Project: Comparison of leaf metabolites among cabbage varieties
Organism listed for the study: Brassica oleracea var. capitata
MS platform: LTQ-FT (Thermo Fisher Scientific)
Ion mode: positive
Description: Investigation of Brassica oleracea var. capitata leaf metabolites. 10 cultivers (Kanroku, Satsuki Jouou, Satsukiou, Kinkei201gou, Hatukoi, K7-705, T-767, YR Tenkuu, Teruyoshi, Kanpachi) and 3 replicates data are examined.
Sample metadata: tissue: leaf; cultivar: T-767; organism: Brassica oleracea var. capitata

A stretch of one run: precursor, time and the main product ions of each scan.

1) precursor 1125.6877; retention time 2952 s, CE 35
mz         I %
=====================
995.6608   5
996.6769   6
1039.5740  4
1066.5638  61
1067.6084  100
1097.6929  3
1106.5822  12
1107.6377  26

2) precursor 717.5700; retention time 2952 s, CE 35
mz         I %
=====================
222.8499   14
273.3241   21
281.2153   12
355.1031   34
370.8460   21
371.8328   38
391.2427   18
428.7371   36
429.9252   19
444.9840   14
446.4266   13
463.1505   24
491.2694   12
506.8038   19
509.4351   30
534.8251   16
554.6092   69
555.4477   100
564.2132   17
576.6313   33
587.4543   18
617.3912   12
637.4181   11
658.6147   38
667.6742   19
689.1727   15
699.5141   62
701.4928   18

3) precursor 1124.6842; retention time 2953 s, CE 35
mz         I %
=====================
995.6239   6
1038.6969  4
1065.6533  35
1066.6423  100
1096.5862  4
1105.8347  11
1106.7083  22

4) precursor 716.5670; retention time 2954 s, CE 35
mz         I %
=====================
222.9280   4
264.8309   8
281.1821   4
339.2292   7
355.3370   3
386.3851   8
396.3660   4
411.1548   3
436.4647   5
438.2697   7
439.4697   4
445.1531   9
466.4093   6
483.3364   4
501.1431   7
519.0798   23
522.2720   15
536.6296   16
554.4543   100
558.6531   8
575.3559   6
590.7205   6
639.7796   3
653.5678   9
658.4131   4
660.5662   6
697.6357   6
699.5439   3

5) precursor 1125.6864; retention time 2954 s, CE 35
mz         I %
=====================
996.6664   5
1039.6732  3
1066.5813  45
1067.6104  100
1097.7041  4
1106.6331  9
1107.6401  28

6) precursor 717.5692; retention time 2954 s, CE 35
mz         I %
=====================
268.1270   17
282.0857   25
298.0009   15
325.1802   14
342.2185   16
355.3053   30
372.0872   86
429.1519   22
430.0547   57
439.5277   18
445.1407   27
445.7849   30
491.5902   18
520.4814   14
544.6003   16
554.8684   65
555.5711   100
579.1296   29
581.7435   21
587.7093   16
590.5336   18
597.1932   23
605.7094   24
629.2512   28
667.9910   17
681.3071   16
690.5080   26
699.5018   94

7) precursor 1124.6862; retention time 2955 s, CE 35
mz         I %
=====================
994.5952   6
995.7087   6
1038.6755  5
1065.6621  69
1066.6252  100
1096.6892  4
1105.6559  15
1106.6355  25

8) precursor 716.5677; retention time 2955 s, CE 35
mz         I %
=====================
317.3677   9
328.0471   4
365.3027   7
375.3116   4
388.0612   6
389.0349   4
437.2827   12
462.9125   4
503.2356   5
503.9993   7
520.8040   3
528.6511   4
536.7300   11
545.8121   9
554.4727   100
560.6955   4
586.5444   9
616.5317   7
647.8892   3
689.5333   3

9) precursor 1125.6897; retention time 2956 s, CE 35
mz         I %
=====================
864.5023   3
995.7001   7
996.6675   7
1038.7068  4
1039.6321  4
1066.0757  21
1066.7745  100
1067.6694  96
1096.6340  4
1097.6667  5
1106.6378  22
1107.6362  31

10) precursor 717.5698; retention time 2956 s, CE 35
mz         I %
=====================
221.1960   18
251.1382   14
326.2731   14
340.9127   22
355.9789   27
373.0612   16
429.4972   36
430.2117   21
445.2815   36
446.0897   27
536.6317   11
549.5661   10
554.7325   41
555.5035   100
561.4296   23
573.2204   8
588.2367   13
605.7325   20
624.2258   20
628.4355   22
639.9891   14
654.3306   10
657.2880   11
659.3926   17
681.5191   8
685.5457   17
699.5498   8
700.4651   9

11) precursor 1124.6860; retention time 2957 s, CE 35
mz         I %
=====================
994.5842   5
995.5786   7
1038.6125  4
1065.8054  66
1066.6802  100
1096.6343  4
1105.8416  15
1106.6815  24

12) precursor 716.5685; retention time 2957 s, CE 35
mz         I %
=====================
429.1185   9
520.3234   7
536.3188   6
554.4053   100
641.1287   6
684.0479   6
698.2471   5
699.6358   7
707.8960   5

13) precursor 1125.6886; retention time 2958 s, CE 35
mz         I %
=====================
995.5208   8
996.5852   5
1066.6132  100
1067.6079  73
1096.6492  3
1097.6549  3
1106.6440  22
1107.6876  21

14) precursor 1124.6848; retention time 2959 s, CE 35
mz         I %
=====================
994.5707   8
995.5762   6
1038.7115  4
1065.7178  90
1066.6470  100
1095.6333  4
1096.7122  4
1105.6982  22
1106.6423  25

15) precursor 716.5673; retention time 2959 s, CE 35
mz         I %
=====================
536.4241   11
553.8991   11
554.5057   100
575.3107   3
698.4607   7

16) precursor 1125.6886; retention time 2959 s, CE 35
mz         I %
=====================
995.6263   6
996.5918   7
1038.7429  3
1039.7333  3
1066.5607  97
1067.6073  100
1096.5791  3
1097.7126  3
1106.6050  21
1107.6564  26

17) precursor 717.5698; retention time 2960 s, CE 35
mz         I %
=====================
207.1340   12
222.9775   14
267.9910   33
297.0107   18
341.1484   37
356.2328   17
368.3282   13
378.0442   11
429.0510   21
429.9152   80
446.1078   79
475.5758   21
490.0872   14
491.3249   13
493.4882   15
503.4620   37
537.4249   29
554.9886   50
555.6275   100
561.6089   30
574.1466   21
589.2369   42
609.1072   12
633.1579   21
645.6733   12
657.1053   12
689.0817   11
699.2936   54

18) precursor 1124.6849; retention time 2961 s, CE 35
mz         I %
=====================
994.5662   7
995.6440   8
1037.7129  4
1038.6996  4
1065.6685  100
1066.6387  96
1095.6530  4
1096.6765  4
1105.7028  20
1106.6636  26

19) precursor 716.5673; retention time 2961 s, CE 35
mz         I %
=====================
207.2634   4
251.0191   4
253.0782   3
267.2310   5
341.1098   8
370.9727   11
381.7670   6
429.1398   19
460.3310   4
536.3867   8
554.4279   100
557.3188   4
576.7662   12
604.0378   17
607.4210   4
646.3892   6
659.5610   9
672.4796   7
680.5165   7
684.5009   6
697.9404   16
698.7814   38
700.5012   11

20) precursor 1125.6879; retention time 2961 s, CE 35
mz         I %
=====================
995.6996   5
996.6064   5
1038.5999  4
1066.5774  100
1067.6300  69
1096.5759  4
1106.6285  23
1107.6384  18

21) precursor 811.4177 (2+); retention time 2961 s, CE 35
mz         I %
=====================
308.2335   3
665.8346   8
666.6263   10
680.2010   69
681.0323   11
722.3990   6
723.0446   16
727.6693   5
728.3456   3
736.3383   51
737.0245   100
737.9512   4
788.1714   21
788.9930   9
793.7086   9
801.7324   5
994.4377   5
995.4239   5
1065.3689  7
1066.4865  7
1164.5576  18
1165.5808  16
1166.5466  4
1221.5847  7
1222.6282  8

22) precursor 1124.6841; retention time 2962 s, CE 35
mz         I %
=====================
994.5878   8
995.6204   6
1037.6373  3
1038.6440  3
1065.6158  89
1066.5909  100
1095.6177  3
1096.6248  4
1105.6360  19
1106.6130  24

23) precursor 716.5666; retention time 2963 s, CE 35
mz         I %
=====================
223.1322   5
250.9563   5
297.1901   4
337.4165   5
354.8880   5
413.4141   5
415.0276   12
428.8298   9
433.9724   8
438.3442   17
445.0174   15
503.3230   12
534.6166   5
536.6369   6
554.4725   100
575.5914   6
589.4866   6
602.4290   5
624.5137   7
625.7978   5
630.3127   10
670.4052   13
689.0638   18
698.1841   8
698.8176   16
700.6339   18

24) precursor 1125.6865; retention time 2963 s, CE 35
mz         I %
=====================
995.6708   7
996.6274   5
1038.6172  4
1039.6407  3
1066.5398  86
1067.6199  100
1097.6625  4
1106.6003  19
1107.6895  24

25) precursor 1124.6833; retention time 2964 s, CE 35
mz         I %
=====================
994.6448   5
995.6831   8
1038.6194  4
1065.5977  71
1066.6305  100
1096.5803  3
1105.6367  17
1106.6284  27

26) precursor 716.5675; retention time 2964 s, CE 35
mz         I %
=====================
306.8696   4
340.1450   6
340.9717   3
355.3529   3
362.2686   4
366.1639   7
429.1319   8
438.1958   4
444.7049   7
513.3993   6
532.4847   3
536.4722   12
554.3688   100
574.9117   11
596.3342   4
619.5404   6
628.3807   9
667.0073   11
676.5682   4
688.2784   7
698.6524   10
699.6259   12

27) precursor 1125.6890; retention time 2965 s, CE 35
mz         I %
=====================
995.5973   7
996.6536   6
1039.6497  3
1066.6401  95
1067.6301  100
1097.6729  3
1106.6785  20
1107.6638  25

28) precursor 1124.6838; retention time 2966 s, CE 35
mz         I %
=====================
994.5624   7
995.6078   8
1037.8131  4
1038.7488  3
1065.6538  92
1066.6021  100
1095.6859  3
1096.6985  3
1105.6646  19
1106.6592  25

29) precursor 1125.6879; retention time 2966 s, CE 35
mz         I %
=====================
995.6912   7
996.7189   4
1039.6489  3
1066.5588  100
1067.6034  73
1096.6119  4
1106.6622  21
1107.6411  20

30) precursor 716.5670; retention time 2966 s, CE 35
mz         I %
=====================
212.2453   34
227.2824   22
250.8403   14
267.1524   92
324.3804   13
325.1808   9
341.0084   17
355.0079   12
358.3742   21
395.0052   49
396.2521   13
414.9666   34
428.4725   19
444.7532   16
463.5374   9
476.1988   32
499.6680   9
504.6829   18
536.4731   30
547.2249   25
549.3644   26
553.9100   51
554.5668   100
630.2064   13
645.4571   21
688.2900   20
697.3978   17
699.0018   28

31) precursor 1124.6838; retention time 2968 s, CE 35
mz         I %
=====================
994.5409   7
995.6870   8
1038.7205  4
1065.6448  86
1066.6127  100
1095.5947  3
1096.6243  4
1105.5956  20
1106.6108  26

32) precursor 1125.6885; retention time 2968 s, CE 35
mz         I %
=====================
995.6001   6
996.6252   6
1039.5508  4
1066.5862  72
1067.6119  100
1097.6694  5
1106.6562  13
1107.6514  28

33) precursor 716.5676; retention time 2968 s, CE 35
mz         I %
=====================
251.0914   7
280.7900   5
310.3539   20
355.4019   7
370.9007   7
378.3388   10
397.0468   11
429.1091   11
444.8311   22
460.1681   17
492.3925   7
503.1014   5
519.5126   15
520.2963   18
536.1114   7
554.3727   100
575.5140   9
583.1578   9
617.6661   12
624.3526   6
630.3640   6
656.5953   12
659.5240   25
672.1081   25
698.2294   18
699.3596   27
700.6698   8
701.3589   7

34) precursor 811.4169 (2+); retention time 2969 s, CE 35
mz         I %
=====================
666.0944   16
680.1179   50
680.9729   12
722.3561   5
722.9883   9
727.6898   4
736.6217   100
737.3983   19
738.0054   3
788.1495   18
788.9960   5
793.0836   6
794.0126   5
802.0163   5
994.4705   4
1065.4697  8
1066.4471  4
1164.5616  16
1165.5953  13
1166.5540  5
1221.5355  5
1222.5460  5

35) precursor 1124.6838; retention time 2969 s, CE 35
mz         I %
=====================
994.6897   6
995.6199   6
1038.6278  4
1065.6381  61
1066.6055  100
1096.7153  4
1105.6235  13
1106.6138  23

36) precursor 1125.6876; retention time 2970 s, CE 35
mz         I %
=====================
995.6710   4
996.6760   8
1039.5264  4
1066.0417  10
1066.7981  50
1067.6289  100
1097.5856  4
1106.5696  11
1107.6367  30

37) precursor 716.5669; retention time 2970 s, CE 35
mz         I %
=====================
203.1625   9
221.2252   9
231.0719   5
267.1208   6
276.1873   6
341.3336   13
346.3099   14
354.9622   4
370.9839   11
375.7170   8
400.1721   6
428.8371   5
432.2097   12
459.2232   6
461.2333   9
473.1512   8
536.4401   8
537.6486   4
540.1771   4
554.4810   100
567.2835   7
598.4725   6
604.6231   5
613.4222   7
647.9156   4
687.0538   8
698.4736   11
700.2739   11

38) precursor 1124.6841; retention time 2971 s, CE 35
mz         I %
=====================
994.7549   5
995.6694   7
1038.6257  3
1065.5887  54
1066.5990  100
1096.6697  3
1105.6547  13
1106.6177  27

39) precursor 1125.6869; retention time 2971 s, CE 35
mz         I %
=====================
864.4984   3
995.6775   7
996.7366   6
1038.6555  4
1066.0677  22
1066.7882  100
1067.6465  75
1096.5233  4
1097.7206  4
1106.6533  24
1107.7296  23

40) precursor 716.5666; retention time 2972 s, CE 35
mz         I %
=====================
227.1509   29
281.2278   13
284.7551   15
337.1985   10
354.9692   36
397.3517   11
436.9822   8
439.3312   18
444.8229   25
446.1349   10
464.9570   8
503.2531   35
515.5342   22
519.4882   11
520.4213   15
554.4499   100
599.1897   10
604.4314   18
622.2541   11
629.3525   8
660.1973   13
670.3550   15
672.7348   7
673.4611   9
680.7500   18
697.9557   17
698.6728   8
700.4555   18

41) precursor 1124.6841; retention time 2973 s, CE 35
mz         I %
=====================
994.5596   5
995.6002   8
1038.6743  5
1065.8191  70
1066.6810  100
1096.6819  4
1105.6448  11
1106.6310  30

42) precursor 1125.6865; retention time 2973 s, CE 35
mz         I %
=====================
995.5369   5
996.6628   8
1065.9244  8
1066.8435  60
1067.6917  100
1097.5924  4
1106.5853  10
1107.6672  30

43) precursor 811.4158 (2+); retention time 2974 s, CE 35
mz         I %
=====================
666.0836   12
680.1172   51
680.9720   11
722.7478   14
723.6364   4
727.9276   4
736.6514   100
737.4933   27
787.9011   10
788.6247   14
793.3354   6
794.0847   5
802.1513   4
994.5161   3
1065.4893  6
1066.4702  5
1164.4932  15
1165.5637  15
1166.5249  4
1221.5039  4
1222.5662  6

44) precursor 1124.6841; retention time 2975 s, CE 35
mz         I %
=====================
994.5962   6
995.5931   7
1038.7393  4
1065.6489  71
1066.6249  100
1096.7346  4
1105.6592  15
1106.7205  25

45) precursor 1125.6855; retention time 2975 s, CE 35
mz         I %
=====================
995.5239   5
996.6160   8
1039.7175  4
1066.0519  17
1066.8115  91
1067.6670  100
1097.7925  5
1106.6287  18
1107.6306  33

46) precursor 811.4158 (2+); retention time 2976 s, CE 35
mz         I %
=====================
666.4828   12
679.7693   20
680.4307   42
722.7462   15
723.5305   6
727.5699   3
728.5623   4
736.6506   100
737.4314   38
788.1302   18
788.9861   8
793.1912   8
794.0959   9
802.0926   4
994.4197   3
995.4608   5
1065.4561  7
1066.6838  6
1164.5796  12
1165.5981  20
1166.5833  6
1221.5857  6
1222.6074  8

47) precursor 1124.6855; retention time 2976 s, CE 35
mz         I %
=====================
863.4929   3
994.5535   8
995.6130   7
1037.6727  3
1038.6478  4
1065.6967  100
1066.6461  96
1096.6140  4
1105.7125  22
1106.6432  25

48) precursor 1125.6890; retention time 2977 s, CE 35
mz         I %
=====================
995.5969   7
996.5718   6
1039.6929  4
1066.6284  100
1067.6377  84
1097.7507  3
1106.6609  22
1107.6626  23

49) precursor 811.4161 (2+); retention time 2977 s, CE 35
mz         I %
=====================
666.0538   13
679.8254   28
680.4762   33
722.3220   7
723.0970   9
727.6529   4
736.5936   100
737.4742   18
788.1346   19
789.0457   7
793.2030   6
794.0128   5
802.1235   4
994.4532   4
1065.4686  6
1066.5292  5
1164.5203  16
1165.5994  13
1166.5764  4
1221.5558  7
1222.6042  5

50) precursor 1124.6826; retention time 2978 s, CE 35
mz         I %
=====================
994.6121   5
995.6239   7
1038.6191  4
1065.6672  52
1066.6538  100
1096.6385  3
1105.6570  12
1106.6818  27

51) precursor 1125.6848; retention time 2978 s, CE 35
mz         I %
=====================
995.6577   6
996.5430   6
1038.6926  3
1039.6272  3
1066.0483  14
1066.7327  75
1067.6478  100
1097.6792  4
1106.6578  19
1107.7098  27
